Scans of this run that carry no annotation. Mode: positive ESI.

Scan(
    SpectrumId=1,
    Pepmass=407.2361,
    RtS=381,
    peaks=[(407.236,100),(323.143,27),(147.036,21),(160.045,19),(249.039,17),(182.057,16),(138.031,15),(205.014,14),(89.059,13),(204.073,11)]
)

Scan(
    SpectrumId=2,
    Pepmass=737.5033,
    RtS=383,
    peaks=[(737.503,100),(734.550,1)]
)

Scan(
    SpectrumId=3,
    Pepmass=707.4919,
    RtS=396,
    peaks=[(707.493,100),(704.539,1)]
)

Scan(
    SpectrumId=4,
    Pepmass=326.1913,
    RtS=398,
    peaks=[(326.191,100),(249.038,30),(205.016,28),(293.068,26),(85.100,25),(235.091,24),(178.996,9),(160.989,8),(182.059,7),(207.016,6)]
)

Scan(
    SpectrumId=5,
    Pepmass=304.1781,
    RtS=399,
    peaks=[(304.178,100),(205.015,51),(249.042,37),(293.065,34),(179.000,23),(85.101,23),(213.075,19),(160.988,15),(248.033,13),(214.074,9)]
)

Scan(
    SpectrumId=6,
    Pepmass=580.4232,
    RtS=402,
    peaks=[(396.271,100),(396.772,50),(397.273,15),(423.228,9),(395.273,7),(577.419,5),(395.775,4),(397.776,4),(114.054,3),(441.239,3)]
)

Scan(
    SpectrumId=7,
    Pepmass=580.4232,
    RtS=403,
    peaks=[(396.271,100),(396.772,52),(397.274,17),(577.419,12),(423.231,5),(395.273,5),(397.777,4),(395.774,3),(441.239,3),(431.246,2)]
)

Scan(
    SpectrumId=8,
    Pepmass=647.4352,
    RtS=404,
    peaks=[(647.436,100),(607.351,5),(608.358,5),(645.417,4),(564.329,3),(282.276,2),(419.223,2),(609.351,2),(465.783,2),(563.325,2)]
)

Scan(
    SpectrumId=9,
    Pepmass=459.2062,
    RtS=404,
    peaks=[(457.313,100),(457.349,96),(459.208,87),(423.230,42),(274.186,20),(213.000,18),(191.185,15),(434.201,14),(231.010,14),(147.118,14)]
)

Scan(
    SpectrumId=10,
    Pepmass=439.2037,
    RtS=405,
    peaks=[(416.187,100),(417.188,33),(239.149,29),(421.352,22),(398.180,17),(434.195,11),(279.078,10),(414.191,8),(422.351,7),(133.084,7)]
)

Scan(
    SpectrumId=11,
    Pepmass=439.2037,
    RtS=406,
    peaks=[(416.188,100),(417.190,27),(239.148,18),(421.355,14),(398.179,12),(418.194,8),(133.085,8),(434.199,7),(414.194,7),(279.082,5)]
)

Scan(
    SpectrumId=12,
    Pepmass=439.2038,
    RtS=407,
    peaks=[(416.186,100),(417.190,27),(239.147,21),(421.350,19),(89.060,10),(398.174,8),(418.191,6),(434.200,6),(133.084,6),(439.203,5)]
)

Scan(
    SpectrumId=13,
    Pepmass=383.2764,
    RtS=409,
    peaks=[(383.278,100),(129.065,3),(130.094,3),(127.084,3),(113.070,2),(338.339,2),(331.167,2),(313.079,2),(365.289,2),(347.301,2)]
)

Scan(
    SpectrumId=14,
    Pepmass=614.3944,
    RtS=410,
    peaks=[(614.394,100),(612.408,7),(611.391,7),(611.913,7),(570.294,6),(89.062,6),(588.295,5),(133.083,5),(177.114,5),(571.292,5)]
)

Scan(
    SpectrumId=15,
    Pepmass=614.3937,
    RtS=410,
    peaks=[(614.392,100),(611.907,6),(611.381,6),(570.281,6),(612.409,6),(603.901,4),(589.267,4),(603.396,3),(194.116,3),(588.295,3)]
)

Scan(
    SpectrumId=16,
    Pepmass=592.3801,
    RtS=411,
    peaks=[(592.379,100),(589.427,43),(589.394,23),(590.432,20),(589.898,7),(89.059,5),(411.370,3),(281.292,3),(581.383,3),(166.090,3)]
)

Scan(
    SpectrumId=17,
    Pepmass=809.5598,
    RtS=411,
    peaks=[(809.560,100),(184.072,40),(124.999,3),(805.608,2),(395.371,1),(805.499,1),(98.988,1),(806.530,1),(417.309,1),(425.240,1)]
)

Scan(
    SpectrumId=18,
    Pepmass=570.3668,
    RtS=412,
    peaks=[(570.366,100),(133.087,5),(567.360,4),(568.375,4),(89.061,4),(567.891,3),(559.878,3),(559.367,2),(567.865,2),(188.101,2)]
)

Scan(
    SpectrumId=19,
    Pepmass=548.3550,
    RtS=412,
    peaks=[(548.354,100),(545.401,13),(545.355,8),(546.405,7),(546.377,6),(89.058,6),(133.086,3),(545.871,3),(177.109,2),(188.104,2)]
)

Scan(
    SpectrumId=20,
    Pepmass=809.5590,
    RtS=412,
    peaks=[(809.561,100),(184.073,44),(124.998,4),(395.367,4),(806.559,3),(86.095,2),(478.332,1),(104.108,1),(337.127,1),(185.079,1)]
)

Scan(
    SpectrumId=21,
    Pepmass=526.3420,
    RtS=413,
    peaks=[(526.340,100),(523.331,6),(133.085,6),(89.058,5),(177.111,4),(524.359,3),(523.830,3),(515.353,3),(85.101,2),(515.856,2)]
)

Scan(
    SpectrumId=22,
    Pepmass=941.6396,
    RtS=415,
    peaks=[(941.639,100),(937.684,3),(938.688,1),(939.702,1)]
)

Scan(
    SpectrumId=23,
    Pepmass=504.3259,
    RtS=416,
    peaks=[(504.326,100),(501.373,26),(501.340,13),(502.380,11),(502.337,10),(133.085,6),(395.223,4),(501.816,4),(177.107,4),(254.144,3)]
)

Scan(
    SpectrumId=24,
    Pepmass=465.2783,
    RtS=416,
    peaks=[(465.278,100),(138.031,15),(160.045,14),(182.057,14),(367.169,14),(147.037,12),(204.070,10),(226.083,6),(205.015,6),(249.042,6)]
)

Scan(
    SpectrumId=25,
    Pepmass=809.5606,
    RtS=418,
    peaks=[(809.561,100),(184.072,2),(805.609,2),(806.612,1)]
)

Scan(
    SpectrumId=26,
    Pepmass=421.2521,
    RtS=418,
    peaks=[(421.252,100),(323.141,23),(138.032,13),(182.058,10),(147.036,9),(160.045,8),(205.015,8),(226.084,8),(204.072,7),(249.041,7)]
)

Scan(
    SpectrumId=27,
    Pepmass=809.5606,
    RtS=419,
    peaks=[(809.561,100),(184.072,2),(805.608,2),(806.609,1)]
)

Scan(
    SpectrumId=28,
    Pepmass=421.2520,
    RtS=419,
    peaks=[(421.251,100),(323.143,25),(147.037,12),(182.949,11),(182.058,10),(138.030,8),(204.071,8),(160.046,7),(205.015,7),(226.084,6)]
)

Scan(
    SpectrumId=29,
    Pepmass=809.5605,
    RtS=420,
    peaks=[(809.561,100),(184.072,11),(805.604,1),(185.075,1),(484.239,1),(806.611,1),(806.478,1)]
)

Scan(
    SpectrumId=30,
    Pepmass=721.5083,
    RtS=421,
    peaks=[(721.508,100),(718.556,1)]
)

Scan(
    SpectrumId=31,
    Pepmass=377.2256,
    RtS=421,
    peaks=[(377.225,100),(279.115,32),(249.040,19),(147.037,13),(160.045,12),(204.070,11),(205.014,10),(182.058,9),(138.031,9),(293.067,9)]
)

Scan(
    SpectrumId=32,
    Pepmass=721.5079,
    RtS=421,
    peaks=[(721.508,100)]
)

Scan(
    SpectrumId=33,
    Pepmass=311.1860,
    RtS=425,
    peaks=[(311.186,100),(205.014,22),(249.042,21),(293.067,20),(178.999,11),(85.100,8),(213.076,7),(160.989,6),(248.034,4),(250.042,3)]
)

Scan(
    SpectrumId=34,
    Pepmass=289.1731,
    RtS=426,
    peaks=[(289.173,100),(249.041,25),(205.015,16),(178.999,8),(160.988,7),(85.101,5),(207.014,3),(203.016,2),(223.024,2),(116.964,2)]
)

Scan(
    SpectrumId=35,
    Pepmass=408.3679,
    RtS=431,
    peaks=[(391.342,100),(184.073,35),(89.059,25),(133.083,24),(195.123,24),(392.341,17),(264.267,16),(347.311,16),(85.101,7),(177.115,5)]
)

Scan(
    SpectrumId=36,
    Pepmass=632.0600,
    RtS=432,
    peaks=[(632.058,100),(630.408,14),(325.271,8),(630.048,7),(177.112,7),(89.059,7),(326.273,7),(133.084,5),(629.428,5),(138.031,4)]
)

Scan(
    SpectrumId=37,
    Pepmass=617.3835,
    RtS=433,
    peaks=[(617.383,100),(540.003,14),(615.724,10),(393.969,7),(133.085,6),(558.015,6),(331.953,6),(177.109,5),(245.936,5),(477.985,5)]
)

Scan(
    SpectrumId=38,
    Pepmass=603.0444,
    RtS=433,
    peaks=[(603.041,100),(601.052,12),(601.384,12),(177.111,9),(133.084,7),(89.059,7),(600.700,5),(166.088,5),(210.113,5),(595.715,5)]
)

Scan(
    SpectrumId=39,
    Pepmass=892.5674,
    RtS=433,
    peaks=[(892.566,100),(890.085,16),(890.588,14),(89.060,3),(283.264,2),(177.110,2),(133.083,2),(889.602,2),(882.047,1),(889.557,1)]
)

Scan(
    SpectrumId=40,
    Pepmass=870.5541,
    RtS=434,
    peaks=[(870.553,100),(868.076,14),(868.579,13),(283.261,3),(446.335,2),(867.605,2),(133.086,2),(89.058,1),(867.547,1),(177.113,1)]
)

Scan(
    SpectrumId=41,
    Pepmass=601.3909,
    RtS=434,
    peaks=[(601.386,100),(133.085,88),(598.682,84),(584.335,82),(584.001,76),(599.015,62),(599.345,56),(587.993,55),(587.314,55),(595.712,54)]
)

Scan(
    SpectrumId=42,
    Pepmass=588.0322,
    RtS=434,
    peaks=[(588.032,100),(586.031,8),(586.373,8),(89.059,6),(584.884,4),(133.085,4),(254.144,4),(144.075,3),(581.040,3),(584.673,3)]
)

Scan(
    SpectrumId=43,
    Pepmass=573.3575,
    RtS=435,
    peaks=[(573.357,100),(89.059,10),(177.112,7),(571.701,7),(133.085,6),(166.089,5),(182.059,5),(571.357,5),(210.116,5),(147.035,4)]
)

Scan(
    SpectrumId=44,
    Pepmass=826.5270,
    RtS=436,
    peaks=[(826.526,100),(824.550,19),(824.047,18),(823.573,4),(184.074,3),(133.085,3),(283.260,2),(823.520,2),(816.043,1),(89.060,1)]
)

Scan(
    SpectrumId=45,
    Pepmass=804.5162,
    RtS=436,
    peaks=[(804.514,100),(802.539,17),(802.036,15),(283.261,6),(133.084,4),(89.059,3),(184.073,2),(177.111,2),(801.513,1),(793.526,1)]
)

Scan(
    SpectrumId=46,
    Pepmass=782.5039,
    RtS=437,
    peaks=[(782.500,100),(780.021,15),(780.523,13),(133.084,4),(283.262,4),(177.110,3),(89.059,3),(771.505,2),(779.551,1),(779.481,1)]
)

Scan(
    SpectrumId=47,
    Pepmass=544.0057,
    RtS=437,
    peaks=[(544.006,100),(89.060,9),(542.337,7),(541.996,6),(249.039,6),(133.083,6),(177.112,5),(147.037,5),(541.407,5),(188.100,5)]
)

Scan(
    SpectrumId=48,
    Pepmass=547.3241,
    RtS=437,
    peaks=[(544.340,100),(547.324,77),(544.007,74),(544.676,72),(545.009,19),(545.400,18),(545.341,15),(138.033,12),(160.045,10),(133.085,8)]
)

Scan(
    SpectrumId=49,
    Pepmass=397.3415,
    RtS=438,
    peaks=[(131.080,100),(397.343,75),(114.054,55),(132.084,5),(113.070,5),(115.058,3),(310.309,2),(205.021,1)]
)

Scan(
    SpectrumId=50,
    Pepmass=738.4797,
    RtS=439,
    peaks=[(738.475,100),(735.997,17),(736.499,14),(133.085,3),(735.525,3),(177.111,2),(89.059,2),(727.987,2),(727.479,2),(221.137,2)]
)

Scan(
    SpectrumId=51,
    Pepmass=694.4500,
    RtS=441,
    peaks=[(694.448,100),(691.971,12),(692.474,10),(691.496,4),(89.060,3),(683.454,2),(133.085,2),(177.112,2),(691.443,2),(683.955,2)]
)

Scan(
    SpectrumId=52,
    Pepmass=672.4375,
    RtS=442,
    peaks=[(672.435,100),(669.956,11),(670.458,9),(133.085,4),(89.059,3),(177.112,3),(661.946,2),(661.444,2),(669.424,2),(221.139,2)]
)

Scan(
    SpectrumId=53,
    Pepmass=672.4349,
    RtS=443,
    peaks=[(672.436,100),(669.955,10),(670.457,6),(89.059,3),(177.111,2),(661.444,2),(133.084,2),(661.948,1),(221.139,1),(669.424,1)]
)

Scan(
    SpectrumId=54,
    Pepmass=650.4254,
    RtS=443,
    peaks=[(650.422,100),(647.943,10),(648.448,7),(133.085,4),(177.111,3),(89.059,3),(647.470,3),(647.412,3),(221.138,2),(639.427,2)]
)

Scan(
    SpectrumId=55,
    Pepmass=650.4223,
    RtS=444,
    peaks=[(650.422,100),(647.945,9),(648.446,7),(133.085,2),(89.060,2),(639.432,2),(647.410,2),(177.111,2),(639.932,2),(647.471,1)]
)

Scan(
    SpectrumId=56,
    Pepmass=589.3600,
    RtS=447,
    peaks=[(589.360,100),(585.884,20),(587.411,18),(586.389,13),(182.058,13),(138.032,9),(160.045,9),(205.014,6),(147.037,5),(89.059,5)]
)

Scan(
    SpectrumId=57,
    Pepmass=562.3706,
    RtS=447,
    peaks=[(562.369,100),(133.085,5),(89.059,5),(177.110,4),(560.388,3),(559.890,2),(221.137,2),(551.879,2),(551.379,2),(439.252,2)]
)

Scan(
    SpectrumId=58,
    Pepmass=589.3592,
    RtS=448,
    peaks=[(589.359,100),(587.414,38),(585.885,34),(204.070,19),(586.389,15),(182.058,14),(138.032,9),(160.046,9),(309.282,8),(89.059,7)]
)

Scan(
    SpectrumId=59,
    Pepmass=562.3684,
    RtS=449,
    peaks=[(562.368,100),(559.891,4),(188.103,3),(551.381,2),(560.395,2),(551.883,2),(89.059,2),(133.085,2),(232.128,2),(439.251,2)]
)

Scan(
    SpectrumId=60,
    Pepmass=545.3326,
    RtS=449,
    peaks=[(545.333,100),(543.390,16),(160.045,11),(182.058,11),(204.072,9),(542.359,8),(138.031,8),(541.860,7),(147.037,7),(205.012,6)]
)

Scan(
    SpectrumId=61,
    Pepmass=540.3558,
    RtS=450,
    peaks=[(540.356,100),(538.458,5),(89.059,3),(417.241,2),(133.085,2),(177.113,2),(529.865,2),(529.367,2),(210.113,1),(537.872,1)]
)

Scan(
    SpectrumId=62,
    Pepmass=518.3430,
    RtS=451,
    peaks=[(518.343,100),(507.353,2),(89.059,2),(177.111,2),(507.852,2),(395.229,2),(133.084,2),(210.116,2),(166.090,1),(515.860,1)]
)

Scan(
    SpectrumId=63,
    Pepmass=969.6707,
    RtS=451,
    peaks=[(969.669,100),(965.716,3),(966.715,1),(967.706,1)]
)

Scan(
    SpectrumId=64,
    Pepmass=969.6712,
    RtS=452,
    peaks=[(969.671,100),(965.716,3),(966.720,1),(133.085,1),(89.058,1)]
)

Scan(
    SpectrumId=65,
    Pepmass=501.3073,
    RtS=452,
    peaks=[(501.307,100),(309.279,54),(499.366,15),(138.031,15),(160.044,13),(204.072,12),(205.013,10),(310.279,9),(182.059,8),(147.038,8)]
)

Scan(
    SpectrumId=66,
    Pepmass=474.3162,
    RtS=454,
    peaks=[(474.317,100),(89.060,3),(471.309,3),(351.198,2),(309.275,2),(166.089,2),(463.326,2),(133.085,2),(232.129,2),(471.808,1)]
)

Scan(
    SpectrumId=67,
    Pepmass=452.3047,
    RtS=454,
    peaks=[(452.303,100),(89.060,5),(133.085,5),(449.798,4),(374.189,3),(177.111,2),(435.334,2),(436.324,2),(449.290,1),(450.297,1)]
)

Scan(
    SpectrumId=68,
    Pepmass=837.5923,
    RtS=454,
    peaks=[(837.591,100),(833.631,1)]
)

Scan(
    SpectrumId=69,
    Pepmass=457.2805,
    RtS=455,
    peaks=[(457.280,100),(374.189,24),(455.345,19),(204.072,17),(376.186,16),(345.152,14),(392.204,13),(147.035,12),(205.012,10),(257.103,9)]
)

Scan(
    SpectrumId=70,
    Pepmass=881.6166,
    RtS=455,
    peaks=[(881.618,100),(877.658,2),(879.653,1),(878.667,1),(879.610,1),(184.071,1)]
)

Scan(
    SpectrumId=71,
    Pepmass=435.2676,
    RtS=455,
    peaks=[(435.267,100),(282.279,22),(323.143,18),(160.044,14),(138.032,12),(425.302,10),(147.038,9),(204.071,9),(184.074,8),(205.015,8)]
)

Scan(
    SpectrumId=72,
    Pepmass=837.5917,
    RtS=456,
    peaks=[(837.591,100),(184.073,1),(833.641,1),(834.633,1),(835.595,1)]
)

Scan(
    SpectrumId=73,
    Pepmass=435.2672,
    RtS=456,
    peaks=[(435.266,100),(282.277,70),(180.137,28),(323.137,25),(160.045,23),(197.163,22),(425.301,21),(256.004,16),(182.056,15),(249.041,13)]
)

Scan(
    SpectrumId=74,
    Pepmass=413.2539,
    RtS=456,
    peaks=[(413.253,100),(301.127,23),(160.045,17),(182.055,14),(205.013,11),(204.073,11),(147.036,10),(138.034,7),(184.074,7),(302.132,6)]
)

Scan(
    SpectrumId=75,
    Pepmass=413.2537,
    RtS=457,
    peaks=[(413.253,100),(301.130,31),(411.334,13),(147.036,13),(205.009,12),(138.033,12),(204.072,12),(293.064,9),(337.087,8),(249.042,7)]
)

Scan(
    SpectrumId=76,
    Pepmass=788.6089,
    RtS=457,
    peaks=[(788.609,100),(184.072,92),(89.059,24),(133.085,23),(771.578,8),(434.299,7),(786.841,6),(177.113,6),(425.297,5),(185.072,5)]
)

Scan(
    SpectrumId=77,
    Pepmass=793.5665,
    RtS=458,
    peaks=[(793.566,100),(184.074,4),(789.613,1),(434.300,1),(790.611,1),(434.806,1),(789.502,1),(89.061,1),(791.489,1),(435.314,1)]
)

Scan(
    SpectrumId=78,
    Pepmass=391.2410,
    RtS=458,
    peaks=[(391.241,100),(279.116,34),(205.013,10),(138.033,10),(160.045,10),(249.040,9),(85.100,9),(337.092,7),(147.036,6),(182.064,6)]
)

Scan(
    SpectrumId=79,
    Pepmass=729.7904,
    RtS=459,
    peaks=[(729.790,100),(728.137,24),(727.558,19),(727.805,16),(133.083,14),(177.112,14),(89.059,11),(726.481,8),(693.415,6),(313.310,5)]
)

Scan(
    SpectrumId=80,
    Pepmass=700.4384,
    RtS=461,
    peaks=[(700.439,100),(698.787,13),(698.455,12),(89.060,5),(133.084,5),(177.111,4),(693.108,2),(697.471,2),(221.137,2),(144.074,2)]
)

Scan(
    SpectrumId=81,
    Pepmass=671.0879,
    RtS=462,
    peaks=[(671.088,100),(669.436,17),(669.101,15),(89.060,4),(133.085,4),(663.421,3),(232.127,3),(177.111,2),(210.115,2),(579.332,2)]
)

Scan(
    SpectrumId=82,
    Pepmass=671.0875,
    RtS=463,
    peaks=[(671.087,100),(669.433,12),(669.101,10),(232.127,5),(652.715,5),(89.059,4),(652.042,4),(177.112,3),(663.421,3),(133.084,3)]
)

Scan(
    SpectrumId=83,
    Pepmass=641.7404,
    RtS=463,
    peaks=[(641.736,100),(639.749,13),(640.083,11),(133.084,7),(605.372,6),(177.111,5),(188.102,4),(89.058,4),(166.090,4),(634.409,3)]
)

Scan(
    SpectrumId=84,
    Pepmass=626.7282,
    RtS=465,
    peaks=[(626.726,100),(625.075,9),(623.030,7),(624.034,4),(89.059,4),(177.111,3),(619.396,3),(133.085,3),(619.731,2),(144.077,2)]
)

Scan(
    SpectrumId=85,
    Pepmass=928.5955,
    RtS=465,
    peaks=[(928.595,100),(926.117,12),(926.616,12),(924.638,2),(133.085,2),(89.059,2),(895.592,1),(925.642,1),(918.114,1),(144.078,1)]
)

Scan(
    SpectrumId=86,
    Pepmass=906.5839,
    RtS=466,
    peaks=[(906.581,100),(904.606,13),(904.100,10),(133.083,2),(89.059,1),(177.110,1),(144.078,1),(903.561,1),(204.071,1),(903.631,1)]
)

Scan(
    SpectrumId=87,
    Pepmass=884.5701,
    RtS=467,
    peaks=[(884.569,100),(882.590,16),(882.088,13),(880.611,2),(177.111,1),(133.086,1),(89.059,1),(874.067,1),(873.573,1),(881.557,1)]
)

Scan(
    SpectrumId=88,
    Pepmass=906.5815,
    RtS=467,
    peaks=[(906.580,100),(904.102,14),(904.602,10),(133.085,2),(903.576,2),(873.586,1),(311.289,1),(874.082,1),(902.656,1),(177.109,1)]
)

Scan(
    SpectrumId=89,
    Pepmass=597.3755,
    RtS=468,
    peaks=[(597.375,100),(89.059,7),(133.085,7),(595.712,6),(177.112,5),(590.050,4),(188.102,4),(166.091,3),(581.997,3),(590.379,3)]
)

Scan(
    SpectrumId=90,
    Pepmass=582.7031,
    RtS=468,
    peaks=[(582.700,100),(133.084,7),(89.059,6),(177.111,6),(581.048,5),(166.089,4),(188.102,4),(210.116,3),(144.077,3),(575.373,3)]
)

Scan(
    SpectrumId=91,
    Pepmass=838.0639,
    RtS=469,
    peaks=[(835.576,100),(838.065,14),(834.495,3),(835.003,3),(834.564,2),(133.085,2),(836.082,2),(177.111,2),(89.060,1),(808.043,1)]
)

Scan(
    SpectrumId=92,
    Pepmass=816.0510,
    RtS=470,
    peaks=[(184.073,100),(816.052,51),(813.687,37),(311.294,18),(133.085,7),(185.077,7),(89.059,6),(813.580,6),(177.113,5),(812.988,5)]
)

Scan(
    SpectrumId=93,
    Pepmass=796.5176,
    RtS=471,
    peaks=[(796.516,100),(794.039,18),(794.540,17),(792.553,11),(793.557,6),(89.059,2),(177.111,1),(785.526,1),(786.028,1),(133.085,1)]
)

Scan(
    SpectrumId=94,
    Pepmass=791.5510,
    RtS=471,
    peaks=[(791.550,100),(184.072,4),(789.537,2),(89.059,1),(133.085,1),(177.111,1),(507.277,1),(785.523,1),(786.029,1),(311.293,1)]
)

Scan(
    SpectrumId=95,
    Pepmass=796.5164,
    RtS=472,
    peaks=[(796.517,100),(792.554,22),(794.541,16),(794.036,12),(793.556,12),(89.059,2),(133.085,2),(764.517,1),(785.520,1),(177.112,1)]
)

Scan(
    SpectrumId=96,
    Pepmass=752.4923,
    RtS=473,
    peaks=[(752.490,100),(750.012,16),(750.515,16),(748.528,10),(749.530,7),(133.085,2),(177.111,2),(89.059,2),(221.138,2),(741.498,1)]
)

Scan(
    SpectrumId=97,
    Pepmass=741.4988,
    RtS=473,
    peaks=[(311.294,100),(741.497,70),(133.084,66),(89.059,62),(177.111,54),(254.142,33),(232.128,30),(210.114,28),(336.255,26),(188.103,23)]
)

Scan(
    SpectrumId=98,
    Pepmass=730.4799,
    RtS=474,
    peaks=[(730.477,100),(728.000,12),(728.501,9),(133.085,3),(89.059,3),(177.112,3),(221.139,2),(719.487,1),(265.164,1),(243.148,1)]
)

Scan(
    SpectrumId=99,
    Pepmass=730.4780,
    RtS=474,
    peaks=[(730.478,100),(728.001,16),(728.501,12),(719.485,2),(133.086,2),(177.112,2),(719.988,1),(89.058,1),(221.137,1),(720.490,1)]
)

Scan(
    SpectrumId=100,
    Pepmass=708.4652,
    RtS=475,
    peaks=[(708.464,100),(705.986,14),(706.488,11),(133.085,2),(697.474,2),(177.111,2),(697.977,2),(89.060,1),(705.502,1),(704.503,1)]
)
